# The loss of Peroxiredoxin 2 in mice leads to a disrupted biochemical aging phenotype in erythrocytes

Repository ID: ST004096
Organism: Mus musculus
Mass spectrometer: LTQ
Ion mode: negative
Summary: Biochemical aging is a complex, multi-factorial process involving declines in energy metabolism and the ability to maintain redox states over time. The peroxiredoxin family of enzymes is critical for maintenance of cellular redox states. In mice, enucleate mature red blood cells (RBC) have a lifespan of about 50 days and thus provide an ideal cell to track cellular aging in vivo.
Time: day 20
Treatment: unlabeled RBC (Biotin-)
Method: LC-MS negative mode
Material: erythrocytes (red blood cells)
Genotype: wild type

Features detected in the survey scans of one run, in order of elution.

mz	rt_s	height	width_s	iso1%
918.6	325	3.5e3	3	-
802.6	325	3.0e3	2	-
601.1	325	1.5e4	3	-
268.6	325	1.4e4	2	-
464.9	325	1.0e4	3	-
369.4	325	9.9e3	2	-
514.2	325	9.4e3	1	-
795.4	325	8.6e3	3	69
903.0	325	8.1e3	1	-
415.7	325	8.1e3	4	-
235.2	325	7.7e3	2	-
416.4	325	7.3e3	3	-
859.6	325	6.2e3	3	-
689.0	325	3.1e3	6	-
397.3	326	1.4e4	6	-
608.2	326	1.3e4	1	-
678.8	326	1.1e4	3	-
456.7	326	1.0e4	4	-
218.1	326	7.5e3	2	-
807.4	326	7.4e3	3	-
126.2	326	7.3e3	4	-
499.4	326	7.2e3	2	-
362.4	326	7.1e3	4	-
676.6	326	6.4e3	5	-
493.7	326	6.2e3	3	-
630.3	326	5.8e3	4	-
695.2	326	5.7e3	9	-
336.4	326	5.6e3	9	-
665.6	326	5.5e3	3	-
857.9	326	5.1e3	5	-
724.7	326	4.7e3	6	-
748.5	326	4.3e3	2	-
573.5	326	4.1e3	4	-
670.4	326	1.5e4	3	53
395.4	326	1.2e4	2	-
342.6	326	1.2e4	4	-
383.4	326	9.6e3	3	-
662.8	326	9.4e3	2	61
390.3	326	9.2e3	7	-
557.3	326	9.2e3	5	-
633.6	326	8.8e3	5	-
426.4	326	8.8e3	11	-
523.3	326	8.0e3	10	-
647.7	326	7.6e3	4	-
432.8	326	6.6e3	2	-
382.7	326	6.4e3	4	-
535.4	326	6.4e3	8	-
587.5	326	6.2e3	5	-
892.5	326	5.0e3	4	-
545.6	326	4.3e3	5	-
901.0	326	2.9e3	5	-
315.3	326	1.4e4	2	-
571.2	326	1.1e4	2	-
570.2	326	1.0e4	2	-
457.5	326	8.3e3	5	-
693.8	326	8.2e3	4	-
595.5	326	6.1e3	5	-
889.0	326	5.5e3	3	-
548.6	326	5.4e3	3	-
537.6	326	5.3e3	9	-
786.4	326	4.9e3	3	-
308.4	326	4.8e3	4	-
625.4	326	3.1e3	3	-
638.7	327	9.9e3	2	-
472.4	327	9.7e3	3	-
431.5	327	9.2e3	6	-
809.0	327	8.2e3	5	-
592.5	327	7.9e3	6	-
553.3	327	7.3e3	2	-
533.5	327	6.5e3	7	-
521.4	327	5.8e3	9	-
322.4	327	5.0e3	6	-
539.2	327	4.7e3	3	-
626.4	327	3.8e3	3	-
710.3	327	3.4e3	3	-
396.6	328	1.4e4	6	-
795.1	328	1.4e4	2	-
419.8	328	9.9e3	4	-
650.1	328	9.8e3	4	-
877.9	328	9.7e3	2	-
273.2	328	9.4e3	6	-
261.3	328	7.2e3	6	-
679.3	328	7.0e3	3	-
290.2	328	6.0e3	5	-
194.2	328	5.8e3	14	-
356.6	328	5.0e3	2	-
506.2	328	1.1e4	2	-
368.3	328	8.4e3	6	-
605.1	328	5.4e3	2	-
236.4	328	4.7e3	7	-
216.3	328	4.6e3	4	-
902.4	328	4.0e3	3	-
363.5	328	1.0e4	4	-
455.3	328	8.4e3	3	-
596.4	328	6.2e3	4	-
859.7	328	4.3e3	2	-
516.3	328	4.2e3	3	-
752.7	328	4.0e3	2	-
711.4	328	3.4e3	5	-
442.4	329	1.4e4	3	-
468.9	329	1.2e4	3	-
382.3	329	1.1e4	2	-
454.5	329	1.1e4	3	-
650.7	329	9.0e3	4	-
460.9	329	8.1e3	6	-
294.3	329	7.6e3	7	-
572.4	329	7.4e3	4	-
824.3	329	7.0e3	2	-
675.5	329	5.7e3	4	-
712.3	329	4.9e3	3	-
812.3	329	4.4e3	3	-
393.9	329	3.6e3	3	-
419.5	329	1.5e4	9	-
727.7	329	1.4e4	3	-
702.4	329	1.3e4	2	-
764.6	329	1.2e4	3	49
848.8	329	1.2e4	2	-
188.2	329	1.2e4	3	-
470.7	329	1.1e4	2	-
210.1	329	1.1e4	2	-
729.5	329	1.1e4	3	-
762.6	329	1.1e4	4	-
427.3	329	1.0e4	5	-
457.1	329	1.0e4	3	-
379.4	329	9.8e3	5	-
240.2	329	8.4e3	4	-
573.5	329	8.3e3	2	-
467.3	329	8.2e3	4	-
461.5	329	8.2e3	11	-
108.1	329	7.8e3	3	-
617.4	329	7.7e3	2	-
450.4	329	7.6e3	3	-
815.8	329	7.4e3	4	-
220.3	329	6.8e3	5	-
610.7	329	6.5e3	4	-
549.5	329	6.3e3	5	-
918.3	329	4.9e3	4	-
540.1	329	4.4e3	3	-
435.5	329	4.2e3	6	-
799.6	329	3.3e3	3	-
643.0	329	3.3e3	3	-
468.5	329	1.3e4	3	-
425.3	329	1.3e4	4	-
532.9	329	1.2e4	3	-
659.8	329	1.2e4	3	-
411.5	329	1.0e4	1	-
418.5	329	8.6e3	6	-
768.5	329	7.7e3	3	-
678.5	329	7.5e3	6	-
585.2	329	6.6e3	2	-
903.4	329	4.6e3	3	-
850.4	329	3.6e3	4	-
528.5	329	3.1e3	3	-
536.9	330	1.2e4	3	-
621.5	330	1.1e4	3	-
278.3	330	1.0e4	5	-
569.7	330	8.4e3	3	-
245.2	330	8.1e3	10	-
202.3	330	4.7e3	17	-
751.6	330	4.2e3	3	-
363.3	330	1.3e4	4	-
536.5	330	1.0e4	5	-
464.4	330	9.9e3	8	-
433.4	330	8.7e3	10	-
408.5	330	7.9e3	3	-
383.3	330	7.8e3	3	-
904.4	330	6.9e3	3	-
430.3	330	5.1e3	3	-
466.8	330	4.8e3	2	-
437.5	330	3.8e3	2	-
671.6	330	3.5e3	3	-
397.3	331	1.4e4	3	-
356.4	331	1.4e4	2	-
417.1	331	1.2e4	3	-
374.2	331	1.2e4	6	-
668.5	331	9.3e3	11	-
663.4	331	8.4e3	5	-
507.2	331	6.5e3	10	-
606.8	331	5.9e3	5	-
386.4	331	5.9e3	7	-
793.4	331	5.7e3	5	-
370.4	331	5.6e3	6	-
264.3	331	5.3e3	6	-
753.5	331	4.9e3	4	-
565.9	331	4.5e3	5	-
524.4	331	4.2e3	4	-
526.4	331	3.4e3	2	-
140.1	331	3.1e3	2	-
835.7	331	1.4e4	6	-
588.6	331	1.3e4	3	-
162.2	331	1.0e4	11	-
591.5	331	9.5e3	2	-
627.2	331	9.0e3	2	-
692.4	331	7.6e3	7	-
720.5	331	7.5e3	9	-
677.7	331	7.4e3	2	-
691.1	331	7.3e3	4	-
449.4	331	6.6e3	5	-
465.2	331	6.4e3	4	-
731.8	331	5.4e3	3	-
